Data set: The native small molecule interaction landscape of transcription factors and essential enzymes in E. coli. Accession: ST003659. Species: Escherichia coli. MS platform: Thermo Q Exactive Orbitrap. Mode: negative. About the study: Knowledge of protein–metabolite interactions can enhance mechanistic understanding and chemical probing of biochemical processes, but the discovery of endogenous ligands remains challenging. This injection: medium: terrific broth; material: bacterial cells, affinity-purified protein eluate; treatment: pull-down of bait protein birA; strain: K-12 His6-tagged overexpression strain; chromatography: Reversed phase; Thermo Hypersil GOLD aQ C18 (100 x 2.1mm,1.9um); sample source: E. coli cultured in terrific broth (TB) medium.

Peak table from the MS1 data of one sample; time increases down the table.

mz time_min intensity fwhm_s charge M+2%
241.870 6.65 5.6e4 58 - -
311.223 6.65 4.0e4 52 - -
176.894 6.65 3.0e4 49 - -
336.795 6.65 2.9e4 35 - -
168.102 6.65 2.4e4 138 - -
301.093 6.65 1.9e4 16 - -
279.917 6.67 9.8e4 8 - -
334.797 6.67 4.2e4 56 - -
325.238 6.67 3.9e4 6 - -
116.961 6.67 3.7e4 55 - -
285.171 6.67 2.6e4 35 - -
152.985 6.67 2.5e4 122 - -
214.180 6.69 3.8e4 5 - -
133.068 6.69 2.2e4 6 - -
197.154 6.71 5.8e4 10 - -
130.086 6.71 4.9e4 265 - -
143.914 6.71 2.7e4 71 - -
195.065 6.71 2.2e4 6 - -
399.275 6.73 4.8e4 7 - -
396.762 6.73 2.3e4 12 - -
151.987 6.75 3.0e4 154 - -
394.975 6.77 5.9e4 6 - -
191.110 6.77 3.8e4 21 - -
264.820 6.77 3.2e4 35 - -
257.066 6.77 3.2e4 72 - -
318.848 6.77 3.1e4 44 - -
383.280 6.79 6.9e4 14 - -
431.219 6.79 5.6e4 5 - -
245.154 6.81 6.8e4 10 - -
262.818 6.81 6.5e4 85 - -
248.080 6.81 5.3e4 14 - -
453.394 6.81 5.0e4 5 - -
241.180 6.81 4.6e4 130 - -
315.254 6.81 4.2e4 11 - -
158.045 6.81 3.4e4 204 - -
270.215 6.81 3.1e4 42 - -
235.097 6.81 2.9e4 5 - -
150.055 6.81 2.5e4 24 - -
258.818 6.81 2.5e4 34 - -
177.040 6.84 9.5e4 17 - -
194.071 6.84 8.8e4 9 - -
279.127 6.84 8.3e4 24 - -
327.254 6.84 5.6e4 6 - -
260.818 6.84 5.2e4 77 - -
380.032 6.84 4.6e4 29 - -
297.098 6.84 3.8e4 23 - -
149.951 6.84 3.6e4 76 - -
262.852 6.84 3.5e4 40 - -
227.985 6.84 3.2e4 32 - -
208.934 6.84 3.2e4 29 - -
227.055 6.84 2.9e4 23 - -
271.155 6.84 2.5e4 32 - -
229.127 6.84 2.3e4 20 - -
212.092 6.84 2.2e4 9 - -
166.039 6.86 1.2e5 16 - -
179.055 6.86 7.6e4 14 - -
555.260 6.86 4.7e4 5 - -
185.111 6.86 2.8e4 17 - -
137.096 6.86 2.3e4 9 - -
475.245 6.88 7.1e4 6 - -
261.819 6.88 3.3e4 63 - -
291.160 6.88 2.5e4 16 - -
161.099 6.90 6.2e4 29 - -
167.850 6.90 4.5e4 62 - -
387.311 6.90 4.1e4 6 - -
244.997 6.90 3.8e4 15 - -
116.894 6.90 3.7e4 50 - -
162.913 6.90 2.8e4 49 - -
111.019 6.92 4.8e4 381 - -
225.185 6.92 4.6e4 14 - -
293.124 6.92 3.7e4 47 - -
329.143 6.92 2.8e4 5 - -
368.976 6.94 1.2e5 11 - -
212.165 6.94 6.5e4 6 - -
173.099 6.94 2.5e4 26 - -
311.259 6.94 2.4e4 6 - -
283.228 6.94 2.4e4 11 - -
122.032 6.94 2.4e4 21 - -
157.032 6.96 3.3e4 114 - -
367.285 6.98 6.1e4 12 - -
277.180 6.98 4.6e4 80 - -
145.031 6.98 2.5e4 16 - -
385.296 7.00 4.5e4 14 - -
205.126 7.00 4.3e4 25 - -
145.013 7.00 3.5e4 79 - -
441.322 7.00 3.4e4 5 - -
231.050 7.00 2.9e4 19 - -
169.069 7.00 2.8e4 82 - -
261.222 7.00 2.5e4 43 - -
188.092 7.00 2.5e4 40 - -
179.034 7.00 2.4e4 10 - -
355.285 7.02 1.3e5 7 - -
249.149 7.02 5.0e4 18 - -
305.124 7.04 3.9e4 43 - -
186.040 7.04 3.1e4 103 - -
214.071 7.04 3.1e4 178 - -
425.327 7.06 5.5e4 12 - -
343.158 7.06 4.4e4 5 - -
295.227 7.06 3.1e4 7 - -
243.196 7.06 2.9e4 7 - -
163.075 7.08 1.1e5 34 - -
339.290 7.08 1.1e5 6 - -
297.170 7.08 2.5e4 6 - -
369.192 7.08 2.4e4 15 - -
369.300 7.10 6.4e4 16 - -
151.057 7.10 5.1e4 33 - -
123.080 7.10 2.9e4 31 - -
199.115 7.12 1.1e5 9 - -
371.316 7.12 6.2e4 6 - -
127.002 7.12 2.7e4 16 - -
146.986 7.12 2.7e4 6 - -
216.087 7.14 5.2e4 45 - -
307.140 7.14 3.1e4 32 - -
196.061 7.14 2.9e4 74 - -
127.896 7.17 6.7e4 88 - -
169.848 7.17 6.5e4 114 - -
214.832 7.17 5.6e4 78 - -
212.834 7.17 5.1e4 70 - -
210.076 7.17 4.1e4 115 - -
132.867 7.17 3.4e4 42 - -
303.108 7.17 3.4e4 68 - -
170.118 7.17 3.4e4 112 - -
389.182 7.17 3.1e4 16 - -
454.051 7.17 3.0e4 12 - -
419.228 7.17 3.0e4 10 - -
369.155 7.17 2.8e4 10 - -
211.060 7.17 2.6e4 18 - -
195.029 7.17 2.5e4 14 - -
175.115 7.19 5.1e4 28 - -
343.230 7.19 3.9e4 18 - -
405.213 7.19 2.7e4 14 - -
357.174 7.21 3.8e4 5 - -
309.153 7.21 3.8e4 6 - -
234.157 7.23 4.0e4 17 - -
187.115 7.23 3.5e4 19 - -
158.081 7.23 3.3e4 351 - -
405.065 7.25 5.7e4 10 - -
482.187 7.25 5.6e4 5 - -
362.744 7.25 4.6e4 44 - -
397.078 7.25 4.4e4 5 - -
256.819 7.25 4.0e4 73 - -
466.247 7.26 1.2e5 5 - -
305.140 7.26 1.2e5 6 - -
452.232 7.26 1.2e5 6 - -
445.258 7.26 1.0e5 6 - -
673.419 7.26 1.0e5 7 - -
657.210 7.26 8.3e4 5 - -
411.038 7.26 7.8e4 5 - -
500.199 7.26 7.5e4 5 - -
363.078 7.26 7.1e4 5 - -
349.130 7.26 6.4e4 6 - -
409.332 7.26 4.4e4 5 - -
197.154 7.26 4.0e4 22 - -
258.818 7.26 3.7e4 15 - -
166.993 7.26 3.7e4 46 - -
409.259 7.28 7.5e4 5 - -
219.142 7.28 5.2e4 23 - -
385.223 7.28 4.3e4 31 - -
173.099 7.28 4.2e4 6 - -
209.154 7.28 3.3e4 24 - -
132.899 7.30 1.1e5 110 - -
245.030 7.30 5.5e4 40 - -
316.779 7.30 5.1e4 33 - -
237.113 7.30 3.7e4 14 - -
110.023 7.30 3.0e4 135 - -
397.332 7.32 1.2e5 6 - -
412.176 7.32 1.1e5 5 - -
175.075 7.32 9.3e4 5 - -
453.285 7.32 8.3e4 5 - -
205.086 7.32 7.7e4 5 - -
259.819 7.32 4.7e4 77 - -
303.018 7.32 4.2e4 17 - -
323.169 7.34 6.5e4 7 - -
181.086 7.34 3.3e4 268 - -
497.311 7.37 1.0e5 6 - -
467.373 7.37 5.3e4 13 - -
135.080 7.37 3.9e4 27 - -
285.207 7.37 3.7e4 7 - -
541.337 7.39 1.1e5 5 - -
411.093 7.39 7.8e4 7 - -
585.364 7.41 5.5e4 5 - -
183.138 7.41 4.6e4 91 - -
231.050 7.41 4.0e4 20 - -
158.045 7.41 3.7e4 16 - -
411.347 7.43 5.0e4 5 - -
243.018 7.43 4.6e4 25 - -
372.808 7.43 4.1e4 11 - -
197.117 7.43 4.0e4 116 - -
311.113 7.43 4.0e4 8 - -
325.165 7.43 4.0e4 82 - -
299.186 7.43 3.8e4 15 - -
167.034 7.43 3.4e4 23 - -
401.217 7.44 4.7e4 11 - -
189.131 7.44 4.2e4 23 - -
339.145 7.44 4.0e4 42 - -
373.044 7.44 3.6e4 12 - -
169.122 7.44 3.2e4 17 - -
369.155 7.44 3.2e4 7 - -
209.081 7.44 3.1e4 44 - -
162.055 7.46 5.3e4 83 - -
177.091 7.46 4.3e4 100 - -
119.024 7.46 3.9e4 220 - -
315.108 7.46 3.5e4 54 - -
335.171 7.48 8.5e4 79 - -
149.096 7.48 5.2e4 13 - -
169.016 7.48 4.7e4 59 - -
339.181 7.48 4.3e4 39 - -
229.965 7.48 4.2e4 23 - -
226.072 7.48 4.2e4 49 - -
158.081 7.48 3.5e4 17 - -
327.272 7.48 3.4e4 8 - -
399.202 7.48 3.0e4 11 - -
219.087 7.50 6.1e4 108 - -
149.955 7.50 4.5e4 129 - -
343.230 7.50 3.8e4 13 - -
339.289 7.50 2.9e4 8 - -
285.243 7.52 3.8e4 8 - -
337.184 7.54 7.0e4 11 - -
468.243 7.54 6.6e4 6 - -
311.974 7.54 6.2e4 61 - -
387.184 7.54 5.3e4 5 - -
319.140 7.54 3.5e4 57 - -
708.455 7.56 9.1e4 5 - -
137.891 7.56 9.0e4 37 - -
409.166 7.56 8.6e4 7 - -
375.024 7.56 6.5e4 52 - -
733.453 7.56 5.7e4 7 - -
196.061 7.56 4.7e4 7 - -
499.149 7.56 4.7e4 5 - -
284.974 7.56 3.8e4 11 - -
359.262 7.58 1.1e5 24 - -
369.312 7.58 7.7e4 5 - -
459.202 7.58 7.2e4 14 - -
133.065 7.60 9.9e4 5 - -
297.279 7.60 6.2e4 7 - -
164.060 7.60 5.9e4 14 - -
219.102 7.60 5.4e4 11 - -
451.379 7.60 4.7e4 5 - -
423.260 7.60 4.4e4 8 - -
399.238 7.60 3.6e4 29 - -
158.045 7.64 4.8e4 29 - -
387.166 7.64 3.9e4 14 - -
197.154 7.64 3.1e4 12 - -
283.082 7.64 3.1e4 12 - -
439.379 7.66 1.1e5 8 - -
439.125 7.66 7.9e4 5 - -
413.218 7.66 4.3e4 47 - -
353.161 7.66 3.3e4 13 - -
470.261 7.68 1.0e5 25 - -
230.986 7.68 4.3e4 40 - -
311.113 7.68 4.1e4 10 - -
391.251 7.70 4.0e4 11 - -
509.420 7.72 7.0e4 11 - -
393.213 7.72 4.0e4 18 - -
252.059 7.76 1.0e5 5 - -
253.056 7.76 8.9e4 6 - -
194.045 7.76 4.0e4 43 - -
375.166 7.76 3.5e4 14 - -
247.082 7.78 6.6e4 49 - -
305.124 7.78 6.5e4 55 - -
345.246 7.78 6.2e4 53 - -
247.009 7.78 6.0e4 300 - -
498.256 7.78 5.9e4 14 - -
202.071 7.78 5.1e4 136 - -
170.045 7.78 5.0e4 43 - -
138.018 7.78 5.0e4 115 - -
135.080 7.78 4.7e4 18 - -
341.124 7.78 4.5e4 31 - -
261.098 7.78 4.5e4 99 - -
172.060 7.78 4.4e4 140 - -
247.173 7.78 4.0e4 24 - -
151.987 7.78 4.0e4 12 - -
343.230 7.78 3.9e4 12 - -
327.108 7.78 3.7e4 10 - -
271.154 7.78 3.5e4 13 - -
255.160 7.78 3.4e4 14 - -
353.215 7.80 1.1e5 7 - -
417.212 7.80 5.6e4 11 - -
230.945 7.80 5.4e4 51 - -
257.066 7.80 5.0e4 50 - -
293.123 7.80 4.4e4 56 - -
551.176 7.80 4.3e4 19 - -
407.229 7.80 3.9e4 28 - -
274.138 7.80 3.4e4 8 - -
123.007 7.80 3.3e4 17 - -
424.387 7.82 6.3e4 6 - -
211.060 7.82 4.7e4 25 - -
261.189 7.82 4.3e4 24 - -
125.899 7.84 1.1e5 17 - -
431.228 7.84 6.5e4 18 - -
155.946 7.84 5.5e4 16 - -
355.140 7.84 4.9e4 22 - -
475.178 7.84 4.9e4 40 - -
401.218 7.84 4.4e4 19 - -
231.050 7.84 4.1e4 8 - -
152.985 7.84 4.1e4 12 - -
125.096 7.84 4.0e4 85 - -
169.069 7.84 3.7e4 18 - -
242.220 7.84 3.5e4 8 - -
240.058 7.86 7.3e4 10 - -
167.034 7.86 5.8e4 29 - -
241.056 7.86 4.9e4 6 - -
209.081 7.88 3.6e4 12 - -
315.075 7.90 1.2e5 5 - -
125.899 7.90 7.6e4 11 - -
232.924 7.98 4.5e4 29 - -
125.899 8.02 8.3e4 18 - -
317.037 8.02 6.5e4 29 - -
244.997 8.02 6.4e4 42 - -
389.076 8.02 6.2e4 14 - -
361.186 8.02 5.6e4 50 - -
201.039 8.02 4.3e4 92 - -
391.198 8.02 3.5e4 8 - -
481.426 8.04 7.8e4 8 - -
224.027 8.04 7.6e4 22 - -
264.160 8.04 4.3e4 8 - -
136.039 8.04 4.1e4 340 - -
196.061 8.04 3.9e4 25 - -
225.149 8.04 3.6e4 14 - -
232.090 8.06 3.7e4 22 - -
152.985 8.06 3.0e4 8 - -
247.118 8.08 4.3e4 34 - -
227.055 8.08 3.8e4 37 - -
319.140 8.08 3.5e4 23 - -
150.055 8.08 3.2e4 11 - -
209.081 8.10 4.5e4 5 - -
277.181 8.10 3.6e4 17 - -
405.250 8.12 1.2e5 37 - -
447.205 8.12 3.8e4 8 - -
345.191 8.12 3.4e4 7 - -
191.092 8.14 7.0e4 5 - -
551.467 8.14 6.9e4 11 - -
242.111 8.16 3.9e4 10 - -
130.086 8.16 3.6e4 6 - -
235.170 8.18 1.2e5 27 - -
220.146 8.18 7.8e4 15 - -
196.884 8.18 4.1e4 35 - -
275.204 8.20 4.5e4 16 - -
373.045 8.22 1.1e5 8 - -
299.258 8.22 4.8e4 10 - -
309.170 8.22 3.8e4 10 - -
271.155 8.26 5.3e4 30 - -
359.207 8.28 6.5e4 23 - -
375.166 8.28 6.2e4 24 - -
415.197 8.28 6.1e4 31 - -
125.096 8.28 5.2e4 23 - -
136.990 8.28 5.2e4 35 - -
525.218 8.28 4.5e4 15 - -
210.076 8.30 5.5e4 63 - -
182.045 8.30 5.4e4 44 - -
138.055 8.30 4.9e4 226 - -
403.234 8.32 6.0e4 48 - -
243.160 8.34 6.1e4 45 - -
346.286 8.34 6.0e4 6 - -
399.202 8.34 5.9e4 37 - -
523.473 8.36 1.1e5 5 - -
341.288 8.36 7.1e4 18 - -
237.113 8.36 7.0e4 39 - -
450.223 8.36 6.6e4 25 - -
255.160 8.36 5.9e4 8 - -
339.289 8.36 5.9e4 9 - -
181.086 8.38 6.1e4 17 - -
341.251 8.40 8.0e4 47 - -
415.233 8.40 8.0e4 39 - -
359.207 8.40 7.1e4 8 - -
339.145 8.40 7.0e4 34 - -
216.087 8.40 6.4e4 67 - -
325.293 8.40 6.3e4 12 - -
385.223 8.40 6.3e4 13 - -
311.113 8.42 6.7e4 30 - -
197.117 8.42 6.1e4 37 - -
125.899 8.44 7.8e4 14 - -
355.339 8.46 8.9e4 22 - -
341.124 8.46 8.7e4 13 - -
151.075 8.46 8.0e4 84 - -
199.133 8.48 9.7e4 457 - -
257.066 8.50 7.0e4 12 - -
155.001 8.52 1.2e5 59 - -
224.027 8.52 9.4e4 10 - -
431.228 8.52 8.9e4 19 - -
359.298 8.52 7.6e4 29 - -
339.181 8.52 7.5e4 33 - -
172.060 8.52 7.3e4 11 - -
421.281 8.54 1.2e5 33 - -
303.236 8.54 1.2e5 28 - -
429.212 8.54 8.8e4 33 - -
283.082 8.54 8.7e4 19 - -
171.084 8.54 8.5e4 22 - -
327.108 8.54 8.3e4 9 - -
325.165 8.54 8.1e4 27 - -
593.514 8.54 7.9e4 9 - -
261.098 8.54 7.6e4 8 - -
427.210 8.54 6.5e4 12 - -
243.051 8.59 7.9e4 28 - -
361.186 8.59 7.6e4 14 - -
173.956 8.61 8.5e4 12 - -
375.166 8.61 7.3e4 9 - -
718.572 8.61 6.8e4 6 - -
138.969 8.61 6.4e4 18 - -
170.995 8.63 1.0e5 34 - -
